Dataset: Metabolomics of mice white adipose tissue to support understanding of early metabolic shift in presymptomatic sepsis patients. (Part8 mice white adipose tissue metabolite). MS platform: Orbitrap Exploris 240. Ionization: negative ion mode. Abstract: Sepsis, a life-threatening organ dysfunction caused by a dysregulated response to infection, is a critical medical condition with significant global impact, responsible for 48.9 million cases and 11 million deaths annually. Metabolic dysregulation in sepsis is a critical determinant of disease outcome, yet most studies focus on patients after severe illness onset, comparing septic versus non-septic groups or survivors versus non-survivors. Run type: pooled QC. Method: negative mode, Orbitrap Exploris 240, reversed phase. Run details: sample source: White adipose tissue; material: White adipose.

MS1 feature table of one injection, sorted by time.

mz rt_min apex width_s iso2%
316.801 5.46 6.6e4 9 -
203.906 5.46 6.1e4 23 -
297.827 5.46 5.4e4 9 -
521.774 5.46 5.3e4 42 39
554.720 5.46 5.3e4 25 -
233.861 5.46 5.2e4 7 -
298.835 5.46 5.1e4 16 -
404.846 5.46 4.7e4 22 -
199.887 5.46 4.6e4 22 -
195.874 5.46 4.2e4 23 -
340.854 5.46 4.1e4 52 -
155.897 5.46 4.1e4 14 -
349.836 5.46 3.9e4 9 -
250.884 5.46 3.6e4 22 -
472.834 5.46 3.5e4 15 -
187.861 5.47 1.7e5 23 -
170.833 5.47 1.3e5 27 -
231.871 5.47 1.1e5 26 -
182.897 5.47 1.1e5 27 -
209.834 5.47 1.0e5 9 -
228.846 5.47 5.4e4 8 -
130.875 5.47 4.3e4 12 -
185.884 5.47 4.3e4 26 -
210.867 5.47 3.5e4 25 -
197.808 5.49 7.6e4 3 -
224.895 5.49 5.0e4 8 -
122.894 5.49 4.2e4 9 -
296.987 5.50 1.7e5 5 -
263.026 5.50 1.7e5 5 -
309.013 5.50 1.7e5 2 -
431.037 5.50 1.4e5 3 -
638.916 5.50 1.3e5 3 -
298.984 5.50 1.2e5 5 -
685.285 5.51 1.9e5 3 -
488.178 5.51 1.9e5 3 -
326.060 5.51 1.8e5 3 -
463.983 5.51 1.5e5 5 -
436.136 5.51 1.2e5 3 -
199.007 5.51 6.0e4 9 -
301.989 5.51 6.0e4 3 -
766.040 5.51 5.5e4 3 -
473.988 5.51 5.3e4 4 -
306.028 5.51 5.1e4 4 -
322.048 5.51 4.2e4 3 -
508.009 5.51 4.1e4 3 -
437.144 5.52 1.9e5 3 -
662.158 5.52 1.9e5 3 -
188.941 5.52 1.7e5 4 -
229.937 5.52 1.7e5 3 -
603.107 5.52 1.4e5 3 -
718.230 5.52 1.3e5 3 -
591.107 5.52 1.2e5 3 -
240.110 5.52 1.1e5 3 -
316.057 5.52 1.1e5 4 -
157.931 5.52 1.1e5 4 -
302.080 5.52 9.4e4 3 -
382.011 5.52 9.3e4 2 -
143.952 5.52 9.3e4 3 -
185.947 5.52 8.9e4 4 -
255.045 5.52 8.8e4 3 -
180.034 5.52 8.7e4 4 -
460.214 5.52 6.6e4 3 -
742.424 5.52 6.5e4 2 -
203.087 5.52 6.5e4 3 -
186.934 5.52 6.2e4 4 -
189.940 5.52 6.1e4 3 -
175.942 5.52 6.0e4 7 -
203.074 5.52 5.5e4 3 -
581.151 5.52 5.4e4 3 -
634.287 5.52 5.4e4 3 -
272.048 5.52 5.3e4 4 -
433.133 5.52 5.1e4 3 -
331.115 5.52 5.0e4 2 -
458.153 5.52 4.8e4 3 -
141.936 5.52 4.7e4 5 -
201.071 5.52 4.4e4 4 -
147.939 5.52 4.1e4 25 -
191.020 5.52 3.5e4 6 -
142.944 5.52 3.2e4 4 -
386.039 5.53 1.2e5 5 -
267.080 5.53 1.2e5 4 -
125.036 5.53 1.0e5 3 -
639.247 5.53 9.0e4 3 -
162.983 5.53 8.8e4 12 -
505.098 5.53 8.4e4 3 -
467.124 5.53 8.1e4 3 -
290.057 5.53 7.5e4 3 -
405.073 5.53 6.6e4 3 -
300.066 5.53 5.7e4 3 -
493.994 5.53 5.2e4 3 -
274.063 5.53 5.0e4 3 -
110.976 5.53 4.9e4 6 -
398.086 5.53 4.7e4 3 -
126.905 5.53 4.6e4 4 -
448.010 5.53 4.5e4 5 -
346.007 5.53 4.1e4 3 -
377.973 5.54 1.7e5 4 -
367.945 5.54 1.5e5 3 -
316.038 5.54 1.1e5 3 -
399.083 5.54 1.0e5 5 -
357.052 5.54 9.8e4 3 -
384.010 5.54 6.7e4 4 -
511.134 5.54 6.5e4 3 -
357.225 5.54 6.0e4 3 -
325.014 5.54 6.0e4 4 -
557.156 5.54 5.6e4 4 -
329.057 5.54 5.4e4 3 -
361.071 5.54 3.1e4 4 -
320.173 5.55 5.9e4 3 -
118.993 5.55 5.3e4 19 -
467.933 5.56 1.8e5 3 -
301.970 5.56 1.3e5 3 -
291.942 5.56 1.3e5 3 -
504.105 5.56 1.3e5 5 -
426.089 5.56 1.2e5 3 -
354.999 5.56 1.0e5 3 -
392.128 5.56 8.8e4 3 -
318.011 5.56 6.9e4 6 -
371.266 5.56 6.8e4 3 -
434.122 5.56 5.0e4 4 -
253.967 5.56 4.9e4 3 -
289.945 5.57 2.0e5 3 -
376.981 5.57 1.6e5 4 -
377.989 5.57 1.0e5 3 -
254.976 5.57 1.0e5 3 -
300.963 5.57 1.0e5 3 -
288.937 5.57 9.7e4 3 -
367.960 5.57 8.9e4 3 -
455.933 5.57 8.3e4 3 -
306.999 5.57 7.9e4 3 -
422.987 5.57 6.6e4 3 -
290.934 5.57 6.5e4 3 -
366.952 5.57 6.5e4 4 -
630.866 5.57 6.1e4 2 -
321.972 5.57 5.6e4 3 -
299.935 5.57 5.5e4 3 -
426.930 5.57 4.9e4 3 -
103.920 5.57 4.4e4 15 -
601.863 5.57 3.4e4 3 -
321.872 5.57 3.3e4 50 -
247.112 5.58 1.3e5 3 -
256.955 5.58 1.2e5 69 -
133.907 5.58 7.1e4 3 -
158.908 5.58 6.0e4 15 -
341.835 5.58 3.3e4 53 -
170.833 5.60 1.5e5 60 -
172.830 5.60 8.5e4 56 -
199.805 5.60 4.5e4 14 -
387.237 5.60 3.7e4 3 -
197.808 5.61 9.0e4 14 -
122.894 5.61 4.9e4 44 -
267.848 5.61 4.3e4 34 -
136.902 5.61 4.1e4 38 -
174.829 5.61 4.1e4 53 -
258.146 5.62 5.6e4 3 -
275.918 5.62 3.5e4 32 -
255.822 5.63 7.3e4 36 -
686.142 5.63 3.2e4 5 -
168.836 5.64 9.9e4 61 -
293.114 5.65 1.6e5 3 -
265.851 5.65 6.8e4 53 -
297.827 5.65 5.4e4 73 -
223.840 5.65 4.1e4 42 -
228.960 5.65 3.4e4 18 -
279.135 5.66 1.8e5 3 -
263.866 5.68 3.1e4 40 -
187.109 5.69 5.9e4 3 -
185.884 5.69 4.8e4 67 -
344.866 5.70 3.1e4 42 -
163.847 5.72 1.8e5 13 -
123.902 5.72 1.6e5 77 -
219.863 5.72 1.5e5 12 -
129.867 5.72 1.2e5 14 -
238.875 5.72 1.2e5 67 -
133.907 5.72 1.1e5 12 -
187.873 5.72 1.1e5 12 -
252.916 5.72 8.9e4 32 -
169.925 5.72 8.4e4 100 -
195.811 5.72 8.4e4 14 -
257.819 5.72 7.8e4 34 -
189.870 5.72 7.3e4 13 -
279.906 5.72 7.2e4 30 -
352.853 5.72 6.4e4 28 -
185.875 5.72 5.0e4 7 -
230.843 5.72 4.7e4 12 -
143.865 5.72 3.7e4 68 -
209.834 5.73 1.6e5 12 -
223.902 5.73 9.7e4 35 -
213.873 5.73 7.8e4 34 -
91.912 5.73 7.5e4 66 -
123.878 5.73 7.5e4 13 -
153.913 5.73 7.1e4 27 -
283.856 5.73 6.0e4 8 -
119.908 5.73 5.6e4 6 -
143.884 5.73 4.1e4 12 -
161.850 5.75 1.6e5 13 -
199.899 5.75 8.9e4 28 -
242.888 5.75 7.0e4 12 -
165.844 5.75 6.3e4 25 -
179.936 5.75 5.2e4 29 -
150.876 5.75 4.2e4 12 -
285.853 5.75 4.1e4 10 -
171.879 5.75 3.9e4 13 -
309.856 5.75 3.4e4 36 -
210.879 5.75 3.3e4 6 -
221.842 5.76 1.8e5 52 -
141.913 5.76 4.0e4 14 -
371.266 5.76 3.9e4 4 -
246.965 5.76 3.4e4 53 -
344.965 5.79 1.9e5 3 -
307.999 5.79 1.4e5 3 -
88.040 5.79 1.3e5 3 -
417.953 5.79 8.7e4 2 -
272.023 5.79 7.8e4 3 -
318.029 5.79 5.8e4 3 -
259.130 5.79 5.6e4 3 -
380.942 5.79 5.4e4 3 -
98.907 5.79 5.1e4 21 -
309.996 5.79 4.4e4 3 -
407.924 5.79 3.2e4 3 -
235.109 5.80 1.5e5 3 -
247.112 5.81 8.1e4 2 -
382.101 5.81 6.2e4 3 -
212.882 5.83 4.3e4 77 -
187.109 5.84 1.8e5 3 -
221.093 5.85 1.4e5 3 -
257.913 5.85 8.9e4 75 -
453.787 5.85 7.1e4 47 -
274.859 5.85 6.1e4 59 -
346.047 5.86 1.2e5 3 -
511.793 5.86 1.0e5 23 -
465.787 5.86 9.6e4 23 -
336.018 5.86 9.3e4 2 -
494.790 5.86 8.2e4 63 -
325.989 5.86 6.8e4 3 -
656.715 5.86 6.4e4 29 -
611.717 5.86 4.0e4 24 -
408.789 5.86 3.7e4 34 -
496.790 5.86 3.6e4 24 -
233.097 5.87 7.2e4 2 -
159.897 5.87 4.2e4 11 -
498.785 5.87 3.4e4 30 -
146.935 5.87 3.4e4 85 -
133.907 5.88 9.6e4 12 -
265.890 5.88 4.6e4 5 -
330.052 5.88 4.2e4 3 -
252.829 5.90 3.2e4 50 -
308.864 5.91 9.1e4 69 -
316.801 5.91 8.4e4 71 -
554.720 5.91 6.3e4 32 -
242.852 5.91 4.7e4 43 -
298.835 5.91 4.5e4 24 -
185.875 5.92 3.3e4 20 -
240.872 5.94 5.4e4 24 -
311.107 5.94 5.1e4 3 -
229.156 5.95 1.4e5 3 -
228.846 5.95 8.4e4 21 -
157.899 5.95 8.0e4 24 -
93.035 5.95 5.5e4 3 -
218.817 5.95 3.3e4 4 -
231.871 5.98 1.1e5 67 -
245.114 6.02 1.8e5 3 -
227.104 6.02 1.6e5 3 -
300.193 6.02 3.9e4 3 -
195.913 6.02 3.5e4 54 -
275.880 6.03 6.6e4 66 -
227.140 6.04 3.6e4 13 -
233.097 6.06 1.9e5 3 -
293.151 6.06 1.2e5 3 -
133.907 6.06 9.6e4 23 -
233.861 6.06 8.1e4 71 -
319.097 6.06 3.5e4 3 -
129.056 6.07 7.3e4 5 -
278.115 6.08 1.9e5 3 -
467.262 6.08 8.1e4 3 -
285.909 6.08 5.3e4 67 -
171.012 6.10 1.1e5 3 -
330.203 6.10 7.3e4 3 -
639.803 6.10 6.0e4 3 -
375.171 6.10 4.1e4 3 -
292.131 6.11 8.1e4 3 -
374.078 6.11 5.1e4 5 -
364.049 6.11 4.4e4 5 -
265.877 6.11 3.8e4 56 -
153.900 6.12 1.4e5 83 -
288.157 6.12 9.9e4 3 -
221.093 6.12 8.0e4 3 -
174.865 6.12 4.5e4 83 -
674.343 6.12 4.4e4 3 -
261.128 6.13 1.2e5 3 -
346.162 6.13 7.4e4 3 -
315.117 6.13 5.1e4 5 -
94.917 6.13 3.5e4 77 -
156.103 6.13 3.2e4 3 -
875.420 6.15 1.8e5 3 -
274.120 6.15 3.7e4 3 -
203.082 6.16 1.6e5 3 -
348.005 6.16 1.5e5 3 -
349.013 6.16 1.2e5 3 -
163.929 6.16 1.1e5 81 -
293.151 6.16 1.0e5 2 -
210.950 6.16 4.5e4 74 -
300.193 6.16 4.0e4 4 -
417.000 6.16 3.8e4 3 -
214.926 6.16 3.4e4 60 -
338.984 6.16 3.4e4 3 -
817.396 6.17 9.3e4 3 -
366.215 6.17 5.1e4 3 -
261.864 6.17 3.4e4 42 -
859.407 6.18 1.3e5 3 -
92.920 6.18 1.0e5 73 -
210.885 6.18 5.9e4 52 -
190.054 6.19 1.6e5 3 -
117.056 6.19 1.3e5 3 -
380.031 6.19 9.3e4 3 -
370.002 6.19 6.6e4 2 -
243.033 6.19 5.4e4 3 -
136.872 6.20 4.4e4 69 -
129.056 6.21 1.4e5 3 -
392.183 6.21 1.3e5 3 -
405.251 6.21 6.8e4 3 -
145.051 6.21 6.4e4 5 -
330.167 6.21 4.9e4 5 -
130.875 6.21 4.7e4 32 -
319.984 6.21 4.1e4 4 -
124.886 6.21 3.1e4 26 -
187.861 6.22 2.0e5 76 -
238.858 6.22 1.2e5 75 -
141.868 6.22 6.2e4 63 -
199.887 6.22 5.2e4 61 -
189.858 6.23 1.4e5 73 -
187.842 6.23 3.9e4 13 -
240.855 6.25 9.6e4 57 -
261.128 6.25 7.8e4 3 -
158.847 6.25 3.6e4 75 -
302.172 6.25 3.4e4 3 -
275.906 6.26 4.5e4 69 -
289.895 6.26 3.2e4 12 -
201.889 6.28 1.4e5 85 -
148.879 6.28 1.2e5 20 -
119.908 6.28 1.1e5 3 -
248.904 6.28 1.1e5 91 -
203.886 6.28 1.0e5 44 -
279.099 6.28 8.1e4 3 -
163.897 6.28 5.0e4 3 -
575.756 6.29 8.9e4 3 -
379.930 6.29 6.9e4 4 -
295.880 6.29 6.3e4 3 -
214.880 6.29 3.8e4 51 -
361.925 6.29 3.4e4 3 -
387.959 6.30 1.5e5 3 -
302.913 6.30 1.2e5 4 -
324.920 6.30 1.0e5 4 -
372.214 6.30 9.7e4 3 -
309.947 6.30 6.8e4 4 -
314.891 6.30 5.9e4 3 -
369.901 6.30 5.7e4 3 -
318.798 6.30 5.3e4 73 -
294.881 6.30 4.9e4 6 -
292.885 6.30 4.3e4 3 -
267.953 6.30 3.1e4 5 -
158.082 6.31 3.2e4 5 -
354.020 6.33 1.3e5 3 -
511.234 6.33 9.6e4 3 -
366.046 6.33 8.6e4 3 -
356.018 6.33 7.7e4 3 -
329.081 6.33 6.6e4 3 -
204.897 6.33 5.9e4 62 -
297.143 6.33 4.4e4 3 -
331.081 6.33 4.3e4 3 -
576.760 6.33 3.7e4 5 -
293.151 6.34 7.1e4 3 -
155.897 6.34 5.9e4 55 -
356.144 6.34 3.9e4 3 -
165.019 6.36 1.7e5 5 -
121.029 6.36 7.7e4 5 -
185.845 6.37 1.7e5 62 -
248.887 6.38 1.6e5 80 -
263.140 6.38 9.7e4 3 -
220.896 6.38 4.0e4 63 -
630.290 6.39 1.1e5 3 -
235.858 6.39 5.3e4 57 -
134.875 6.39 4.5e4 61 -
948.954 6.39 4.4e4 3 -
270.971 6.40 5.4e4 56 -
178.904 6.40 3.5e4 91 -
315.096 6.41 1.8e5 3 -
368.008 6.41 1.1e5 3 -
336.106 6.41 1.0e5 3 -
401.988 6.41 7.8e4 3 -
224.895 6.43 8.9e4 48 -
919.980 6.43 5.4e4 3 -
178.051 6.45 1.6e5 3 -
863.962 6.45 4.5e4 3 -
862.456 6.46 1.7e5 3 -
197.890 6.46 1.4e5 83 -
232.119 6.46 9.3e4 3 -
367.013 6.46 9.2e4 5 -
377.042 6.46 6.4e4 3 -
159.869 6.46 5.3e4 61 -
